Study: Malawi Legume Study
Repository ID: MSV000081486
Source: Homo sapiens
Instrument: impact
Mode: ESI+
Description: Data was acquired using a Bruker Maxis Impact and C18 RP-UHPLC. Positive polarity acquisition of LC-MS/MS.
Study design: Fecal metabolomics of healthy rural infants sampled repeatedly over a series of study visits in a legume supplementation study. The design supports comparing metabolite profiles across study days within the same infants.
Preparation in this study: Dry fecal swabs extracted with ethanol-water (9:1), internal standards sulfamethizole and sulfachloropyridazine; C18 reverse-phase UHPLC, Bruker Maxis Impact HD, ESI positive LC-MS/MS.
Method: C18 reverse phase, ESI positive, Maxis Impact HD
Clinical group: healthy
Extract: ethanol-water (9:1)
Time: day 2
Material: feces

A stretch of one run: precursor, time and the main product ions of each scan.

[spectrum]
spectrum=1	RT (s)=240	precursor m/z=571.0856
> 569.319 14;
> 569.273 16;
> 567.817 12;
> 412.223 9;
> 411.219 10;
> 394.214 14;
> 323.856 9;
> 318.090 9;
> 292.851 9;
> 290.976 12;
> 265.156 11;
> 257.818 11;
> 251.084 12;
> 243.143 9;
> 221.140 9;
> 212.111 9;
> 210.116 25;
> 207.122 10;
> 207.061 9;
> 199.124 16;
> 190.102 12;
> 188.108 18;
> 177.113 36;
> 175.097 16;
> 166.089 32;
> 161.065 10;
> 144.077 28;
> 143.073 9;
> 137.069 11;
> 134.088 13;
> 133.086 99;
> 131.040 11;
> 124.081 43;
> 102.066 28;
> 89.060 100;
> 80.054 28

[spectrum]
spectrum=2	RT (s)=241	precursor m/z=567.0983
> 565.566 4;
> 565.311 4;
> 545.218 5;
> 527.201 4;
> 459.282 6;
> 415.259 4;
> 283.180 4;
> 252.178 4;
> 249.121 4;
> 243.151 9;
> 232.131 4;
> 229.817 3;
> 221.139 15;
> 212.133 6;
> 210.119 8;
> 208.138 4;
> 199.125 21;
> 190.121 5;
> 190.100 5;
> 188.104 11;
> 178.113 6;
> 177.112 77;
> 168.108 18;
> 166.095 11;
> 164.102 5;
> 159.112 3;
> 155.100 23;
> 146.095 26;
> 134.087 5;
> 133.087 100;
> 131.070 4;
> 124.081 41;
> 102.069 22;
> 89.059 85;
> 87.043 7;
> 80.055 23

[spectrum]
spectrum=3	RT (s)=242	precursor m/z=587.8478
> 585.285 8;
> 583.583 8;
> 540.025 6;
> 375.205 5;
> 358.703 6;
> 283.168 9;
> 277.821 6;
> 265.168 6;
> 251.082 5;
> 243.143 11;
> 232.131 16;
> 229.076 5;
> 221.140 20;
> 212.135 6;
> 210.118 14;
> 199.129 15;
> 190.125 8;
> 188.102 11;
> 178.113 8;
> 177.114 84;
> 168.106 18;
> 166.092 14;
> 155.099 28;
> 146.094 26;
> 144.079 29;
> 133.086 100;
> 131.069 8;
> 124.080 15;
> 117.090 9;
> 115.083 5;
> 102.067 23;
> 89.060 67;
> 87.042 10;
> 80.054 15

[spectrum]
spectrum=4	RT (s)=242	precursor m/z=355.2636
> 355.267 100;
> 353.265 12;
> 345.115 8;
> 342.172 8;
> 337.255 9;
> 331.021 11;
> 312.930 8;
> 298.151 8;
> 275.159 7;
> 273.180 8;
> 266.140 10;
> 259.036 9;
> 246.049 7;
> 233.071 8;
> 227.157 20;
> 227.080 8;
> 214.918 8;
> 201.121 8;
> 195.132 8;
> 177.078 11;
> 173.129 8;
> 161.123 13;
> 154.059 9;
> 147.120 7;
> 145.102 8;
> 137.137 21;
> 135.120 7;
> 131.092 8;
> 131.051 8;
> 121.100 10;
> 120.042 8;
> 116.076 9;
> 107.086 10;
> 105.072 8;
> 101.059 7;
> 85.063 8

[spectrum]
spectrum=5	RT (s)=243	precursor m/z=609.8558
> 606.105 8;
> 579.349 7;
> 504.480 7;
> 491.294 10;
> 397.244 11;
> 350.191 9;
> 320.205 9;
> 309.190 8;
> 298.176 13;
> 276.161 13;
> 265.143 11;
> 254.140 30;
> 248.883 9;
> 243.151 14;
> 235.795 8;
> 232.130 19;
> 221.789 8;
> 210.114 15;
> 197.092 8;
> 190.122 13;
> 189.042 8;
> 188.104 26;
> 178.112 9;
> 177.112 49;
> 175.091 10;
> 166.089 9;
> 155.103 16;
> 147.108 10;
> 144.075 28;
> 133.086 76;
> 124.083 19;
> 102.068 36;
> 89.060 100;
> 80.056 19

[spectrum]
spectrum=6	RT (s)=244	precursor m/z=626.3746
> 624.036 30;
> 623.032 100;
> 622.941 4;
> 622.035 5;
> 559.012 4;
> 476.993 3;
> 393.973 4;
> 309.203 4;
> 287.950 3;
> 276.153 3;
> 268.924 3;
> 243.940 4;
> 243.161 3;
> 232.130 3;
> 221.135 7;
> 210.118 4;
> 199.123 6;
> 188.104 6;
> 178.112 3;
> 177.111 21;
> 168.107 6;
> 166.090 10;
> 155.098 4;
> 146.096 12;
> 144.078 6;
> 134.090 4;
> 133.086 28;
> 124.080 9;
> 115.076 3;
> 102.068 9;
> 89.059 20;
> 87.042 5

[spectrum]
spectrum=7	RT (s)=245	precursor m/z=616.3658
> 540.006 25;
> 477.995 18;
> 455.990 13;
> 413.975 16;
> 393.982 11;
> 331.958 13;
> 301.840 12;
> 291.940 15;
> 290.926 16;
> 289.941 19;
> 285.948 13;
> 276.156 17;
> 269.934 17;
> 267.944 25;
> 247.933 15;
> 247.903 13;
> 246.921 31;
> 245.937 30;
> 243.942 19;
> 241.942 14;
> 232.133 13;
> 232.100 11;
> 221.138 29;
> 210.118 21;
> 206.972 13;
> 199.124 20;
> 188.102 23;
> 177.113 42;
> 166.091 37;
> 164.103 20;
> 146.093 11;
> 144.078 19;
> 133.086 100;
> 124.080 29;
> 102.071 25;
> 89.060 54

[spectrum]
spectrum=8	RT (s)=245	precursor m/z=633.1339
> 631.349 7;
> 371.233 6;
> 309.190 8;
> 298.181 5;
> 287.178 7;
> 283.176 8;
> 279.819 6;
> 265.165 29;
> 243.147 13;
> 232.132 6;
> 221.138 46;
> 219.121 13;
> 210.116 11;
> 199.127 35;
> 190.122 6;
> 188.103 13;
> 177.114 86;
> 175.094 12;
> 168.108 16;
> 166.090 8;
> 164.106 6;
> 155.100 47;
> 146.095 35;
> 144.079 9;
> 142.092 5;
> 134.089 7;
> 133.086 100;
> 131.070 7;
> 124.081 18;
> 117.091 12;
> 111.075 5;
> 102.068 32;
> 90.061 5;
> 89.059 83;
> 87.040 6;
> 80.055 15

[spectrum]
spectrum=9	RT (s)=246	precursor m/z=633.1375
> 615.108 5;
> 613.352 5;
> 564.773 6;
> 547.124 6;
> 461.325 5;
> 327.206 5;
> 320.707 6;
> 265.167 23;
> 256.165 5;
> 243.153 8;
> 232.131 7;
> 221.140 52;
> 219.128 12;
> 210.114 7;
> 208.125 5;
> 199.123 15;
> 190.120 9;
> 177.112 51;
> 175.095 10;
> 169.101 5;
> 168.106 8;
> 161.112 5;
> 156.108 6;
> 155.099 30;
> 146.094 28;
> 144.079 11;
> 134.090 11;
> 133.086 100;
> 133.058 5;
> 124.082 23;
> 117.087 12;
> 102.069 23;
> 90.062 9;
> 89.060 65;
> 87.046 13;
> 80.056 18

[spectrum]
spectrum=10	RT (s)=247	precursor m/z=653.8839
> 652.359 5;
> 503.299 4;
> 342.200 5;
> 337.107 7;
> 287.179 7;
> 283.184 10;
> 276.157 12;
> 265.160 11;
> 254.142 7;
> 243.149 10;
> 232.127 8;
> 221.138 31;
> 210.115 7;
> 199.124 22;
> 190.120 7;
> 188.104 13;
> 178.116 7;
> 177.113 68;
> 175.096 10;
> 168.106 15;
> 166.089 11;
> 164.104 10;
> 155.100 19;
> 146.095 15;
> 144.076 6;
> 142.094 5;
> 134.090 8;
> 133.087 100;
> 126.054 6;
> 124.081 28;
> 117.092 14;
> 113.060 6;
> 102.068 20;
> 89.060 45;
> 87.043 7;
> 80.054 12

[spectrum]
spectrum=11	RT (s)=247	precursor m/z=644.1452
> 641.039 6;
> 584.291 6;
> 550.835 6;
> 472.578 6;
> 371.226 8;
> 362.226 8;
> 315.177 7;
> 309.194 6;
> 293.133 6;
> 287.181 6;
> 285.853 8;
> 277.099 6;
> 265.167 21;
> 243.150 11;
> 233.095 6;
> 229.149 8;
> 221.139 37;
> 210.117 9;
> 199.125 28;
> 177.114 78;
> 168.104 10;
> 166.088 7;
> 159.102 8;
> 155.095 28;
> 146.095 23;
> 139.057 7;
> 134.091 8;
> 133.086 100;
> 131.070 10;
> 124.081 36;
> 117.090 13;
> 107.071 7;
> 102.068 25;
> 89.060 92;
> 87.043 16;
> 80.054 19

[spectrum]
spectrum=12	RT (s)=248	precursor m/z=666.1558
> 593.457 4;
> 432.285 4;
> 283.172 4;
> 280.143 4;
> 276.163 7;
> 265.167 13;
> 243.154 18;
> 232.128 6;
> 221.139 27;
> 219.122 4;
> 215.789 4;
> 210.113 4;
> 203.129 6;
> 199.127 22;
> 190.119 7;
> 188.099 4;
> 178.112 5;
> 177.112 100;
> 175.092 7;
> 168.110 14;
> 155.102 17;
> 155.082 5;
> 146.095 13;
> 144.078 4;
> 143.067 4;
> 133.086 80;
> 124.080 25;
> 117.091 14;
> 113.056 5;
> 111.072 5;
> 102.067 34;
> 90.064 5;
> 89.061 81;
> 88.957 5;
> 87.046 12;
> 80.055 18

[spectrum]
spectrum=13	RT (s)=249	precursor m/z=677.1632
> 674.411 5;
> 670.364 4;
> 571.315 6;
> 526.739 5;
> 481.251 4;
> 420.716 4;
> 353.212 7;
> 309.186 4;
> 287.163 9;
> 285.850 4;
> 283.181 6;
> 271.163 4;
> 265.163 8;
> 254.144 6;
> 250.831 4;
> 243.150 20;
> 232.133 4;
> 221.136 23;
> 212.134 9;
> 210.115 6;
> 199.125 25;
> 193.107 4;
> 177.112 48;
> 175.096 7;
> 168.111 15;
> 166.088 6;
> 155.099 17;
> 146.094 24;
> 133.085 100;
> 124.081 14;
> 117.090 8;
> 113.061 4;
> 102.067 8;
> 89.060 81;
> 87.043 14;
> 80.055 11

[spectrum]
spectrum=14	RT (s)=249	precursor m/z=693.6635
> 657.367 9;
> 481.265 7;
> 437.235 7;
> 353.222 7;
> 300.178 7;
> 283.175 11;
> 277.815 7;
> 265.813 10;
> 265.162 17;
> 257.819 7;
> 254.143 13;
> 251.817 9;
> 248.899 6;
> 243.155 9;
> 243.118 8;
> 221.138 41;
> 210.113 13;
> 199.125 15;
> 196.088 10;
> 188.105 28;
> 177.112 65;
> 175.097 12;
> 168.110 12;
> 166.089 15;
> 155.101 20;
> 146.095 31;
> 144.079 13;
> 134.089 7;
> 133.086 100;
> 131.072 6;
> 124.082 18;
> 102.070 15;
> 90.065 6;
> 89.060 63;
> 87.046 12;
> 80.053 12

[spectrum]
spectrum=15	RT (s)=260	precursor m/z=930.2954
> 928.781 19;
> 928.300 7;
> 928.029 12;
> 927.780 12;
> 927.519 12;
> 927.275 6;
> 573.347 8;
> 485.283 6;
> 441.269 7;
> 397.238 9;
> 353.213 12;
> 309.187 16;
> 283.169 8;
> 265.160 25;
> 243.151 18;
> 221.136 50;
> 219.123 6;
> 212.128 7;
> 199.122 11;
> 178.112 8;
> 177.110 79;
> 175.094 15;
> 168.105 10;
> 166.090 6;
> 161.116 7;
> 159.098 6;
> 155.097 9;
> 133.084 100;
> 131.072 7;
> 124.079 19;
> 117.090 16;
> 113.059 7;
> 102.067 10;
> 89.058 93;
> 87.042 23;
> 80.054 7

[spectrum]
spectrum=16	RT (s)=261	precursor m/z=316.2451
> 316.242 100;
> 310.995 6;
> 305.976 4;
> 298.269 3;
> 275.111 3;
> 275.040 7;
> 262.068 4;
> 260.929 4;
> 258.164 4;
> 257.282 3;
> 257.168 6;
> 251.930 5;
> 220.027 4;
> 187.026 3;
> 184.073 4;
> 171.146 3;
> 155.142 10;
> 150.063 10;
> 149.057 24;
> 149.025 4;
> 116.071 3;
> 99.115 3;
> 86.036 4;
> 85.027 71

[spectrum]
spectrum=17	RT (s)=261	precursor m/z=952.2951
> 952.286 23;
> 950.782 16;
> 950.570 10;
> 950.302 15;
> 949.793 7;
> 771.413 7;
> 756.798 6;
> 573.344 8;
> 441.270 10;
> 309.184 12;
> 287.174 9;
> 265.161 20;
> 263.139 7;
> 243.145 18;
> 222.135 8;
> 221.134 32;
> 212.131 7;
> 199.123 10;
> 178.117 7;
> 177.109 69;
> 168.103 7;
> 161.116 14;
> 159.097 7;
> 157.083 8;
> 146.093 12;
> 144.076 15;
> 133.082 100;
> 133.058 10;
> 131.070 9;
> 124.079 34;
> 117.088 9;
> 113.062 8;
> 102.067 23;
> 90.061 8;
> 89.058 69;
> 87.043 28

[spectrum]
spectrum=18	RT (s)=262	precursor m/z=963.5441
> 963.538 67;
> 962.039 28;
> 961.958 10;
> 961.816 12;
> 961.550 12;
> 961.313 12;
> 961.049 15;
> 960.787 17;
> 661.386 11;
> 529.315 14;
> 485.282 16;
> 441.255 10;
> 398.257 11;
> 397.261 12;
> 353.211 10;
> 309.182 11;
> 287.165 9;
> 265.154 16;
> 243.139 13;
> 239.145 12;
> 232.118 13;
> 221.134 49;
> 177.109 84;
> 174.063 9;
> 166.085 11;
> 161.114 12;
> 144.075 11;
> 133.083 100;
> 124.078 15;
> 117.086 24;
> 113.057 10;
> 102.066 14;
> 90.059 13;
> 89.058 76;
> 87.042 25;
> 80.052 14

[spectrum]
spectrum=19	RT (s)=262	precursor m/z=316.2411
> 316.241 100;
> 314.221 2;
> 314.119 2;
> 311.095 2;
> 310.926 2;
> 298.959 2;
> 293.085 2;
> 288.915 2;
> 287.135 2;
> 260.155 2;
> 257.169 17;
> 250.767 2;
> 248.906 2;
> 234.989 2;
> 230.062 2;
> 207.038 3;
> 201.135 2;
> 195.150 2;
> 187.069 2;
> 177.160 2;
> 150.060 3;
> 149.055 10;
> 144.099 3;
> 105.044 2;
> 105.029 2;
> 85.095 3;
> 85.026 29;
> 82.062 2

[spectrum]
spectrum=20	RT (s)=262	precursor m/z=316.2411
> 316.241 100;
> 306.156 3;
> 299.941 3;
> 291.016 3;
> 287.133 2;
> 286.131 4;
> 274.819 3;
> 265.999 4;
> 258.170 4;
> 257.163 6;
> 250.934 3;
> 244.097 2;
> 239.104 2;
> 231.085 2;
> 222.915 4;
> 191.972 2;
> 189.038 2;
> 179.871 3;
> 162.038 2;
> 155.145 3;
> 150.061 7;
> 149.055 18;
> 145.093 2;
> 144.096 6;
> 134.921 3;
> 126.061 3;
> 105.031 5;
> 102.089 6;
> 86.030 5;
> 85.026 38;
> 83.915 2;
> 77.002 2

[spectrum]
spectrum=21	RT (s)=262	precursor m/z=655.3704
> 309.181 4;
> 298.162 4;
> 276.149 4;
> 265.157 15;
> 254.136 8;
> 243.145 14;
> 232.124 8;
> 221.133 34;
> 219.114 5;
> 212.129 7;
> 210.110 9;
> 199.121 18;
> 190.115 13;
> 188.098 15;
> 178.111 5;
> 177.108 73;
> 175.091 6;
> 168.103 24;
> 166.086 12;
> 164.100 5;
> 161.111 4;
> 155.096 22;
> 146.090 37;
> 144.074 13;
> 134.086 5;
> 133.083 100;
> 131.067 9;
> 124.078 44;
> 117.088 11;
> 113.057 5;
> 107.069 5;
> 102.065 32;
> 90.061 4;
> 89.057 71;
> 87.042 24;
> 80.053 17

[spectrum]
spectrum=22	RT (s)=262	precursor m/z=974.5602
> 973.030 8;
> 972.796 16;
> 972.551 9;
> 972.313 20;
> 971.821 9;
> 966.688 8;
> 932.474 7;
> 844.854 10;
> 836.418 9;
> 787.448 9;
> 753.226 7;
> 621.533 7;
> 451.255 7;
> 398.233 7;
> 331.195 8;
> 287.174 16;
> 278.940 8;
> 265.160 26;
> 240.114 10;
> 221.132 12;
> 178.106 10;
> 177.107 26;
> 175.096 7;
> 169.080 7;
> 161.111 8;
> 155.097 9;
> 146.090 12;
> 133.153 7;
> 133.082 61;
> 124.077 44;
> 117.090 16;
> 102.066 14;
> 89.057 100;
> 87.040 10;
> 84.043 8;
> 80.055 13

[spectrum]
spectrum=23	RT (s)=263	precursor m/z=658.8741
> 657.352 5;
> 657.194 4;
> 353.210 3;
> 309.183 5;
> 283.168 4;
> 276.151 4;
> 265.158 9;
> 254.135 4;
> 243.145 12;
> 232.123 6;
> 221.132 28;
> 212.127 5;
> 210.110 9;
> 199.120 19;
> 190.116 8;
> 188.099 11;
> 178.111 4;
> 177.107 64;
> 175.092 5;
> 168.103 20;
> 166.086 13;
> 161.113 4;
> 155.094 20;
> 146.090 29;
> 144.074 10;
> 134.085 6;
> 133.083 100;
> 131.067 7;
> 124.078 38;
> 117.088 9;
> 102.065 25;
> 90.060 4;
> 89.057 76;
> 87.042 19;
> 80.053 17

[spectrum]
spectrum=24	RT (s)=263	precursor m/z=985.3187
> 983.706 11;
> 983.559 15;
> 983.048 21;
> 982.573 11;
> 914.566 11;
> 903.941 11;
> 804.763 12;
> 784.038 11;
> 693.214 11;
> 662.396 12;
> 604.336 13;
> 573.340 12;
> 564.994 11;
> 517.206 18;
> 431.244 11;
> 357.288 11;
> 353.196 17;
> 265.153 21;
> 243.150 17;
> 234.138 16;
> 221.134 39;
> 212.131 18;
> 210.158 12;
> 177.110 44;
> 175.092 11;
> 161.110 12;
> 155.096 16;
> 146.094 11;
> 142.920 19;
> 142.084 11;
> 133.083 100;
> 131.070 13;
> 118.096 16;
> 117.090 35;
> 90.061 11;
> 89.058 56

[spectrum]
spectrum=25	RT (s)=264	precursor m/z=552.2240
> 531.207 7;
> 530.213 16;
> 529.208 53;
> 513.201 7;
> 511.193 14;
> 494.187 6;
> 493.191 17;
> 431.242 9;
> 414.232 9;
> 413.229 24;
> 395.219 12;
> 276.154 5;
> 265.155 8;
> 243.148 8;
> 236.118 5;
> 232.125 7;
> 221.137 18;
> 210.113 6;
> 207.051 5;
> 199.120 18;
> 190.117 6;
> 188.102 11;
> 177.109 54;
> 175.089 8;
> 168.103 5;
> 166.089 19;
> 155.100 13;
> 146.093 20;
> 134.088 7;
> 133.084 100;
> 131.070 5;
> 124.079 42;
> 102.066 21;
> 89.058 68;
> 87.044 15;
> 80.054 29

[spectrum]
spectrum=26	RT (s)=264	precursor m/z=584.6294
> 265.162 8;
> 254.138 4;
> 243.147 7;
> 232.124 6;
> 221.135 30;
> 219.116 5;
> 210.115 5;
> 199.125 15;
> 193.109 3;
> 190.119 9;
> 188.102 11;
> 178.113 5;
> 177.109 56;
> 175.092 5;
> 168.105 22;
> 166.088 8;
> 164.102 4;
> 155.097 18;
> 146.092 35;
> 144.075 11;
> 134.087 5;
> 133.084 100;
> 131.068 8;
> 124.079 44;
> 117.090 9;
> 102.066 40;
> 90.062 3;
> 89.058 82;
> 87.042 18;
> 80.054 24

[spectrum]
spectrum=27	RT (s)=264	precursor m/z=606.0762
> 604.333 5;
> 569.310 5;
> 309.165 4;
> 283.169 5;
> 276.152 5;
> 265.161 7;
> 254.143 5;
> 243.147 10;
> 235.792 6;
> 232.127 11;
> 221.136 33;
> 210.113 12;
> 199.123 19;
> 199.094 4;
> 190.118 11;
> 188.101 23;
> 178.114 5;
> 177.110 76;
> 175.091 6;
> 168.104 16;
> 166.089 22;
> 164.101 4;
> 155.097 21;
> 146.093 40;
> 144.075 20;
> 134.089 5;
> 133.084 100;
> 131.067 7;
> 124.079 49;
> 117.090 11;
> 113.057 5;
> 111.071 5;
> 102.066 36;
> 89.058 82;
> 87.042 15;
> 80.054 18

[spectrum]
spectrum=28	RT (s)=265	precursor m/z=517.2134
> 517.217 19;
> 489.500 7;
> 428.384 7;
> 283.171 10;
> 281.750 8;
> 280.144 7;
> 265.159 6;
> 251.077 7;
> 239.145 10;
> 232.127 11;
> 222.851 8;
> 221.139 24;
> 199.125 12;
> 192.087 7;
> 190.119 8;
> 177.110 63;
> 175.095 11;
> 168.103 8;
> 166.095 14;
> 164.105 11;
> 161.076 9;
> 156.090 9;
> 155.097 29;
> 146.092 46;
> 144.075 6;
> 142.938 53;
> 134.086 17;
> 133.085 100;
> 131.068 9;
> 124.080 97;
> 117.090 16;
> 102.066 70;
> 90.063 14;
> 89.058 93;
> 87.044 17;
> 80.055 41

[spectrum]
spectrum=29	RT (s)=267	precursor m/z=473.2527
> 375.286 16;
> 358.283 20;
> 357.277 100;
> 357.224 4;
> 339.287 3;
> 314.658 5;
> 276.216 3;
> 275.197 9;
> 263.139 7;
> 261.183 4;
> 221.155 4;
> 215.182 4;
> 195.133 7;
> 189.163 3;
> 177.109 4;
> 175.084 3;
> 161.132 6;
> 149.120 4;
> 135.114 7;
> 133.084 5;
> 121.101 3;
> 117.093 3;
> 102.067 6;
> 89.061 5

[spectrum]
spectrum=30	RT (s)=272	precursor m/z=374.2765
> 374.278 11;
> 356.266 29;
> 355.263 100;
> 337.254 3;
> 273.184 6;
> 255.208 3;
> 254.202 6;
> 247.172 4;
> 245.154 8;
> 240.182 5;
> 239.180 11;
> 227.179 4;
> 227.144 4;
> 213.163 9;
> 211.147 3;
> 209.134 4;
> 199.150 7;
> 197.132 5;
> 185.134 4;
> 173.132 5;
> 171.116 4;
> 159.117 7;
> 157.101 4;
> 145.102 5;
> 119.086 4

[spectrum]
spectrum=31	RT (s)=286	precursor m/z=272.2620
> 270.275 42;
> 265.937 53;
> 256.271 100;
> 255.251 57;
> 254.258 85;
> 249.064 47;
> 240.915 35;
> 240.138 33;
> 237.096 43;
> 230.245 37;
> 230.215 30;
> 226.140 57;
> 200.978 35;
> 198.932 40;
> 183.177 50;
> 179.994 40;
> 177.036 50;
> 144.991 40;
> 137.054 32;
> 119.082 33;
> 106.087 48;
> 95.092 60

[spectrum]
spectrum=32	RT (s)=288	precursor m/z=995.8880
> 995.879 100;
> 993.877 11;
> 993.213 9;
> 992.792 11;
> 992.208 9;
> 932.368 13;
> 912.547 9;
> 906.320 12;
> 896.199 9;
> 797.839 12;
> 752.273 10;
> 736.083 9;
> 682.374 9;
> 644.000 11;
> 592.438 10;
> 589.145 14;
> 549.586 15;
> 544.289 9;
> 509.724 11;
> 500.684 10;
> 461.143 11;
> 460.050 10;
> 455.200 10;
> 446.053 10;
> 442.076 9;
> 423.326 9;
> 423.084 20;
> 374.099 9;
> 357.279 20;
> 356.906 10;
> 344.061 9;
> 322.149 9;
> 294.020 8;
> 285.018 10;
> 261.184 10;
> 212.103 11

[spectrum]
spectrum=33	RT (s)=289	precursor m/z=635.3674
> 635.375 100;
> 633.335 8;
> 633.279 6;
> 623.714 8;
> 578.645 8;
> 572.195 6;
> 533.179 6;
> 530.972 7;
> 524.824 7;
> 522.014 8;
> 514.721 9;
> 496.728 8;
> 476.154 6;
> 460.347 17;
> 459.345 42;
> 442.270 7;
> 308.055 8;
> 284.874 6;
> 265.153 11;
> 256.962 6;
> 236.120 7;
> 221.136 7;
> 219.124 6;
> 213.782 6;
> 199.127 7;
> 197.129 6;
> 185.122 6;
> 185.105 8;
> 175.088 6;
> 155.097 8;
> 133.085 13;
> 133.069 10;
> 120.076 9;
> 102.069 13;
> 89.056 10;
> 80.055 9

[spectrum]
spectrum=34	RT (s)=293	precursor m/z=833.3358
> 833.340 100;
> 831.492 11;
> 796.048 12;
> 725.561 10;
> 687.395 9;
> 681.318 9;
> 673.565 9;
> 647.701 19;
> 559.248 9;
> 547.643 11;
> 510.224 16;
> 509.729 12;
> 507.125 10;
> 506.135 14;
> 494.204 10;
> 465.867 12;
> 423.088 13;
> 422.932 11;
> 414.365 10;
> 374.954 11;
> 357.042 10;
> 322.178 11;
> 321.048 20;
> 307.958 10;
> 300.143 9;
> 287.177 9;
> 263.070 9;
> 241.061 12;
> 237.003 11;
> 211.063 10;
> 209.082 12;
> 204.974 9;
> 162.916 10;
> 146.092 14;
> 133.087 9;
> 80.055 14

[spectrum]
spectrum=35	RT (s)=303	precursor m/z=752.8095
> 749.477 7;
> 743.424 8;
> 732.115 5;
> 727.077 5;
> 710.404 10;
> 708.082 6;
> 705.714 5;
> 671.787 8;
> 658.540 6;
> 653.020 6;
> 649.442 5;
> 611.022 5;
> 588.169 6;
> 568.042 5;
> 540.012 8;
> 527.061 8;
> 517.863 6;
> 509.119 9;
> 464.451 7;
> 441.205 5;
> 439.215 13;
> 438.200 19;
> 437.193 100;
> 437.005 6;
> 416.884 5;
> 398.095 5;
> 393.051 7;
> 390.145 7;
> 337.099 5;
> 311.930 8;
> 309.013 5;
> 274.940 6;
> 249.938 8;
> 216.921 7;
> 184.076 5;
> 177.108 5

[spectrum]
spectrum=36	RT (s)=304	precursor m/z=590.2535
> 590.251 100;
> 587.944 8;
> 573.312 8;
> 563.655 11;
> 562.804 8;
> 556.418 16;
> 553.969 9;
> 551.245 11;
> 545.088 9;
> 545.021 10;
> 502.522 12;
> 495.078 11;
> 478.088 8;
> 428.195 14;
> 411.232 8;
> 347.177 13;
> 345.070 11;
> 343.168 18;
> 336.085 9;
> 298.128 8;
> 297.889 10;
> 278.818 8;
> 265.999 12;
> 260.071 11;
> 226.015 9;
> 214.152 10;
> 201.005 15;
> 179.023 9;
> 178.113 8;
> 173.133 14;
> 170.054 8;
> 156.036 10;
> 133.088 8;
> 121.065 9;
> 102.065 11;
> 80.058 11

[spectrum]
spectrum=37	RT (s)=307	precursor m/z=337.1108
> 335.264 48;
> 331.219 58;
> 312.906 35;
> 309.137 35;
> 296.909 33;
> 295.219 42;
> 294.146 38;
> 288.947 54;
> 268.904 40;
> 268.116 42;
> 266.299 40;
> 265.133 100;
> 253.093 52;
> 235.014 40;
> 230.939 69;
> 229.098 71;
> 215.182 38;
> 209.158 38;
> 204.887 40;
> 162.923 35;
> 149.012 67;
> 140.987 54;
> 124.074 56;
> 113.139 69

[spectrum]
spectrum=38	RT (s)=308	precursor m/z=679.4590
> 679.464 100;
> 662.401 2;
> 647.135 3;
> 645.574 3;
> 630.836 2;
> 630.656 3;
> 621.336 2;
> 618.043 3;
> 602.224 2;
> 594.438 3;
> 583.056 2;
> 571.415 4;
> 550.063 4;
> 547.970 3;
> 538.525 3;
> 535.132 2;
> 472.194 2;
> 423.073 3;
> 273.840 4;
> 272.111 3;
> 251.118 3;
> 219.999 3;
> 203.038 3;
> 199.122 3;
> 184.074 5;
> 177.114 5;
> 175.101 3;
> 170.994 3;
> 164.107 3;
> 161.129 2;
> 142.093 3;
> 133.079 2;
> 132.081 4;
> 120.994 3;
> 107.064 3;
> 83.021 3

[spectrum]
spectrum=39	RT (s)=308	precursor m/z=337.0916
> 335.219 100;
> 332.215 53;
> 331.217 73;
> 313.121 80;
> 312.135 67;
> 301.118 57;
> 301.043 53;
> 299.193 70;
> 298.018 87;
> 283.087 70;
> 277.073 90;
> 263.029 70;
> 257.874 57;
> 249.004 90;
> 248.205 90;
> 246.898 53;
> 245.930 83;
> 244.985 70;
> 235.090 77;
> 216.996 73;
> 216.967 60;
> 213.110 83;
> 213.002 80;
> 184.973 60;
> 162.920 70;
> 155.105 83;
> 155.072 87

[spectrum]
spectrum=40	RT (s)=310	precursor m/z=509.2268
> 509.225 100;
> 507.303 6;
> 500.217 9;
> 475.169 8;
> 441.493 7;
> 428.202 6;
> 423.948 5;
> 423.096 7;
> 407.322 6;
> 388.811 6;
> 382.029 6;
> 370.930 6;
> 370.369 6;
> 369.348 10;
> 347.181 17;
> 339.284 5;
> 325.271 6;
> 283.999 5;
> 279.042 6;
> 263.115 7;
> 262.025 5;
> 257.991 7;
> 256.979 6;
> 238.885 5;
> 222.136 5;
> 215.161 6;
> 205.039 6;
> 205.014 5;
> 204.078 6;
> 202.941 5;
> 200.928 5;
> 191.179 5;
> 142.030 19;
> 132.016 6;
> 121.108 5;
> 111.954 5
